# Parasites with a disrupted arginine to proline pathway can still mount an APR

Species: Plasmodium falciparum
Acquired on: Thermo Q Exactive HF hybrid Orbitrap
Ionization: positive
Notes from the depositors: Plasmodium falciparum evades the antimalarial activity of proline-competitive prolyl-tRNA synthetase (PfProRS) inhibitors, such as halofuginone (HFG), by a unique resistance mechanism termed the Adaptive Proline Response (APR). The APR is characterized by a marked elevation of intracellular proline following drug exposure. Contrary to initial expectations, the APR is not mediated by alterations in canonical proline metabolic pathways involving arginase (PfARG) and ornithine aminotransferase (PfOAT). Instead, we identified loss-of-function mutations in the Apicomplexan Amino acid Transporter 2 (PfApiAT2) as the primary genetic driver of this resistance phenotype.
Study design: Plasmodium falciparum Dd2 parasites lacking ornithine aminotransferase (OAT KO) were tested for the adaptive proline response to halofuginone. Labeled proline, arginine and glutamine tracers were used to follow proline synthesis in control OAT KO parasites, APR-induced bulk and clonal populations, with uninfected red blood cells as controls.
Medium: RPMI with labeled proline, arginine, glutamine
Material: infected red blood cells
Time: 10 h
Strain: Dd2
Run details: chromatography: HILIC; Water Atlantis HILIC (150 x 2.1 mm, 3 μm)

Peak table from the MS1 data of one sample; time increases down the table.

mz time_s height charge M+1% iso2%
108.059 119 6.8e5 - - -
107.085 119 1.9e6 1 11 -
197.173 119 5.3e5 - - -
105.070 120 4.6e5 - - -
228.195 120 3.8e6 - - -
244.190 120 2.4e6 1 17 -
133.065 120 9.6e5 1 13 -
136.021 120 5.3e5 - - -
173.132 120 4.7e5 - - -
450.232 120 1.1e6 1 22 -
209.153 120 7.5e5 - - -
261.242 120 4.2e5 - - -
611.248 120 4.1e5 - - -
383.326 120 2.0e6 1 25 -
102.128 121 1.8e6 - - -
380.190 121 8.0e5 - - -
208.169 121 7.4e5 - - -
516.208 121 6.6e5 1 30 -
247.226 121 1.1e6 1 18 -
229.199 121 6.0e5 - - -
420.346 121 5.6e5 1 26 -
102.128 122 2.0e6 - - -
269.128 122 1.0e6 - - -
211.133 122 6.5e5 1 17 -
290.159 122 5.5e5 - - -
367.335 122 4.6e5 - - -
99.044 122 4.0e5 - - -
192.138 122 1.9e6 1 14 -
284.294 123 1.5e6 1 18 -
399.321 123 7.9e5 1 25 -
501.988 123 5.0e5 - - -
310.060 123 3.2e6 1 6 -
196.169 123 3.2e6 - - -
354.336 123 1.4e6 1 24 -
237.992 123 1.0e6 - - -
338.092 123 5.7e5 - - -
280.263 123 5.5e5 - - -
283.050 123 5.3e5 - - -
266.000 123 4.5e5 - - -
241.179 123 4.5e5 - - -
446.216 123 3.7e6 1 23 3
429.190 123 3.4e6 1 26 4
102.128 123 2.0e6 - - -
350.325 123 8.6e5 1 21 -
474.248 123 6.4e5 1 24 -
223.976 123 6.2e5 - - -
293.138 123 6.1e5 - - -
333.299 123 5.5e5 1 22 -
352.320 124 2.6e6 1 26 -
294.227 124 1.3e6 1 18 -
717.612 124 1.0e6 1 49 14
249.205 124 9.2e5 1 16 -
228.232 124 8.3e5 1 16 -
537.535 124 4.5e5 1 40 -
277.200 124 2.0e6 1 18 -
171.138 124 1.7e6 1 11 -
319.283 124 8.5e5 1 18 -
100.075 124 3.8e6 - - -
445.185 124 1.7e6 1 31 -
256.263 124 7.6e5 1 20 -
118.086 124 4.8e5 - - -
190.032 125 2.1e6 1 11 -
462.211 125 1.9e6 1 28 -
207.058 125 1.4e6 - - -
336.310 125 1.2e6 1 21 -
322.294 125 5.6e5 - - -
414.320 125 5.6e5 - - -
305.268 125 5.1e5 - - -
307.247 125 4.5e5 - - -
464.430 125 4.4e5 - - -
75.737 125 4.1e5 - - -
291.252 125 1.9e6 1 17 -
308.279 125 1.8e6 1 18 -
169.086 125 9.1e5 - - -
233.174 125 6.0e5 - - -
195.138 125 5.8e5 - - -
221.138 125 4.3e5 - - -
382.315 125 4.1e5 - - -
123.081 125 1.8e6 - - -
235.190 125 9.1e5 - - -
109.101 125 8.2e5 - - -
279.180 125 6.3e5 - - -
141.091 125 6.1e5 - - -
277.237 125 4.9e5 - - -
183.078 126 3.1e6 - - -
315.133 126 3.1e6 1 17 -
301.118 126 3.0e6 1 16 -
255.112 126 2.7e6 1 13 -
328.320 126 2.4e6 1 20 -
448.232 126 2.3e6 1 27 -
326.304 126 2.1e6 1 19 -
195.088 126 1.9e6 1 8 -
336.325 126 1.4e6 1 21 -
361.138 126 1.3e6 1 20 -
380.336 126 1.2e6 1 25 -
297.132 126 1.2e6 1 16 -
293.195 126 1.2e6 1 16 15
424.362 126 1.2e6 1 26 -
438.378 126 1.1e6 1 29 -
394.352 126 1.1e6 1 27 -
343.187 126 1.1e6 - - -
173.085 126 9.7e5 - - -
101.060 126 9.5e5 - - -
468.389 126 8.9e5 1 24 -
97.065 126 8.3e5 - - -
172.169 126 8.2e5 - - -
183.101 126 8.0e5 - - -
482.404 126 7.2e5 1 28 -
256.227 126 6.8e5 - - -
155.106 126 6.6e5 - - -
258.206 126 6.5e5 - - -
329.149 126 6.4e5 - - -
213.148 126 6.4e5 - - -
368.263 126 6.2e5 - - -
235.154 126 5.9e5 - - -
375.154 126 5.9e5 - - -
298.273 126 5.4e5 - - -
345.144 126 5.4e5 - - -
468.243 126 5.1e5 - - -
197.117 126 5.0e5 - - -
502.373 126 5.0e5 - - -
546.400 126 4.9e5 - - -
121.101 126 4.9e5 - - -
272.221 126 4.8e5 - - -
200.201 126 4.8e5 - - -
227.164 126 4.8e5 - - -
512.415 126 4.8e5 - - -
377.325 126 4.8e5 - - -
363.309 126 4.5e5 - - -
458.347 126 4.4e5 - - -
476.264 126 4.4e5 - - -
155.047 126 4.3e5 - - -
241.143 126 4.3e5 - - -
452.394 126 4.3e5 - - -
267.158 126 4.2e5 - - -
111.080 126 4.2e5 - - -
347.159 126 4.2e5 - - -
294.263 126 4.1e5 - - -
324.289 126 4.0e5 - - -
300.289 126 3.0e6 1 21 -
214.180 126 2.7e6 1 13 -
212.164 126 2.0e6 1 10 -
279.093 126 2.0e6 1 21 -
431.205 126 1.9e6 1 30 -
333.144 126 1.4e6 1 18 -
230.175 126 1.3e6 1 14 -
107.070 126 1.1e6 - - -
242.211 126 9.1e5 1 19 -
193.159 126 8.1e5 - - -
95.085 126 8.0e5 - - -
211.169 126 8.0e5 - - -
216.159 126 7.1e5 - - -
227.127 126 7.0e5 - - -
153.077 126 6.0e5 - - -
282.278 126 6.0e5 - - -
181.122 126 5.8e5 - - -
153.091 126 5.6e5 - - -
257.222 126 5.4e5 - - -
363.219 126 5.3e5 - - -
137.096 126 4.9e5 - - -
139.075 126 4.7e5 - - -
175.148 126 4.7e5 - - -
200.164 126 4.5e5 - - -
213.112 126 4.5e5 - - -
377.170 126 4.3e5 - - -
197.153 126 4.2e5 - - -
242.175 126 4.2e5 - - -
179.143 126 4.1e5 - - -
179.106 126 4.1e5 - - -
181.026 126 1.9e6 - - -
245.138 126 9.2e5 - - -
89.060 126 6.0e5 - - -
516.208 126 4.6e5 - - -
217.107 126 3.8e6 1 10 -
171.149 126 2.1e6 1 8 -
235.117 126 1.8e6 1 9 -
188.957 126 1.7e6 - - -
147.931 126 1.7e6 - - -
207.159 126 1.7e6 1 11 -
149.931 126 1.6e6 - - -
190.957 126 1.6e6 - - -
172.133 126 8.6e5 - - -
173.081 126 7.3e5 - - -
601.518 126 6.9e5 1 39 -
603.534 126 6.9e5 1 40 -
252.144 126 6.2e5 - - -
167.106 126 6.0e5 - - -
184.133 126 5.4e5 - - -
216.195 126 4.7e5 - - -
209.117 126 4.3e5 - - -
313.273 127 5.1e5 - - -
170.117 127 8.7e5 - - -
728.168 127 1.1e6 1 34 23
339.288 127 6.2e5 1 22 -
369.351 127 6.1e5 1 25 -
647.193 127 5.8e5 2 75 -
188.093 127 1.3e6 - - -
673.695 127 5.4e5 2 98 -
203.091 128 4.0e5 - - -
118.065 128 9.1e5 - - -
